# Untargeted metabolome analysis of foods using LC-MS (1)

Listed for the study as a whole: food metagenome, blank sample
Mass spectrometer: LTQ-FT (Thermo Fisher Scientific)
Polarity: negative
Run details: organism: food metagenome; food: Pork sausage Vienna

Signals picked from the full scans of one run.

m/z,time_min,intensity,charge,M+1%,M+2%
512.299,78.01,3.9e3,-,-,-
478.198,78.05,7.7e3,1,33,-
408.252,78.14,1.0e4,1,20,-
578.327,78.14,5.6e3,1,28,-
243.197,78.14,3.4e3,-,-,-
564.331,78.42,7.7e3,1,34,-
518.089,78.50,3.6e3,-,-,-
506.106,78.50,3.5e3,-,-,-
586.315,78.54,1.4e4,1,32,-
494.124,78.59,2.0e4,1,15,-
454.153,78.59,9.9e3,-,-,-
269.131,78.59,7.1e3,1,13,-
389.236,78.59,5.6e3,-,-,-
475.214,78.59,3.1e3,-,-,-
411.234,78.59,3.0e3,-,-,-
488.135,78.63,3.6e3,-,-,-
458.268,78.67,1.3e4,1,25,-
526.294,78.67,4.1e3,-,-,-
309.207,78.67,2.9e3,-,-,-
576.286,78.67,2.8e3,1,49,-
609.235,78.71,1.6e4,1,36,-
251.071,78.71,1.1e4,1,20,-
255.233,78.71,5.6e3,-,-,-
597.236,78.71,5.2e3,-,-,-
339.236,78.71,4.3e3,-,-,-
690.545,78.71,3.6e3,-,-,-
460.283,78.71,2.6e3,-,-,-
444.333,78.75,3.2e4,1,21,-
434.304,78.75,7.9e3,1,24,33
311.223,78.75,5.8e3,-,-,-
318.218,78.75,3.8e3,-,-,-
353.215,78.75,3.7e3,-,-,-
552.138,78.75,2.9e3,-,-,-
359.262,78.75,2.6e3,-,-,-
611.251,78.79,1.6e4,-,-,-
784.448,78.79,1.1e4,-,-,-
786.444,78.79,7.8e3,1,40,-
299.205,78.79,4.5e3,-,-,-
712.573,78.79,3.7e3,1,41,-
375.257,78.79,2.9e3,-,-,-
552.287,78.83,5.4e3,1,39,38
1122.376,78.83,5.3e3,-,-,-
357.247,78.83,4.7e3,-,-,-
295.228,78.83,4.6e3,-,-,-
327.233,78.83,3.4e3,-,-,-
649.466,78.83,3.0e3,-,-,-
317.215,78.86,2.3e4,-,-,-
562.315,78.86,1.9e4,1,31,-
381.226,78.86,5.3e3,-,-,-
201.113,78.86,4.9e3,-,-,-
397.191,78.86,4.3e3,-,-,-
371.226,78.86,4.1e3,-,-,-
513.329,78.86,3.6e3,-,-,-
502.294,78.86,3.4e3,-,-,-
690.535,78.86,3.2e3,-,-,-
515.305,78.86,2.7e3,-,-,-
491.360,78.90,3.2e4,1,35,-
612.254,78.90,7.4e3,-,-,-
847.074,78.90,5.5e3,-,-,-
785.451,78.90,5.4e3,-,-,-
500.262,78.90,4.4e3,-,-,-
745.549,78.90,2.9e3,-,-,-
457.203,78.90,2.9e3,-,-,-
444.077,78.90,2.9e3,-,-,-
613.810,78.90,2.6e3,-,-,-
750.211,78.94,9.6e3,-,-,-
675.755,78.94,6.2e3,-,-,-
429.244,78.94,4.5e3,-,-,-
613.819,78.94,3.9e3,-,-,-
483.724,78.94,3.6e3,-,-,-
559.455,78.94,3.6e3,-,-,-
341.140,78.94,3.0e3,-,-,-
442.080,78.94,3.0e3,-,-,-
899.613,78.94,2.7e3,-,-,-
789.186,78.94,2.6e3,-,-,-
614.744,78.97,9.3e3,-,-,-
612.651,78.97,8.5e3,-,-,-
959.690,78.97,8.1e3,-,-,-
748.650,78.97,7.5e3,-,-,-
610.572,78.97,5.5e3,-,-,-
615.796,78.97,4.6e3,-,-,-
518.840,78.97,4.4e3,-,-,-
373.242,78.97,3.8e3,-,-,-
520.717,78.97,3.5e3,-,-,-
562.516,78.97,3.0e3,-,-,-
1111.444,78.97,2.8e3,-,-,-
279.233,79.01,1.3e4,-,-,-
843.105,79.01,1.2e4,-,-,-
562.955,79.01,1.1e4,-,-,-
964.836,79.01,1.0e4,-,-,-
962.257,79.01,1.0e4,-,-,-
967.430,79.01,9.1e3,-,-,-
677.026,79.01,7.9e3,-,-,-
562.076,79.01,7.5e3,-,-,-
560.326,79.01,7.1e3,-,-,-
456.150,79.01,7.0e3,-,-,-
519.215,79.01,6.9e3,1,36,-
673.227,79.01,6.4e3,-,-,-
558.237,79.01,5.8e3,-,-,-
443.224,79.01,5.8e3,-,-,-
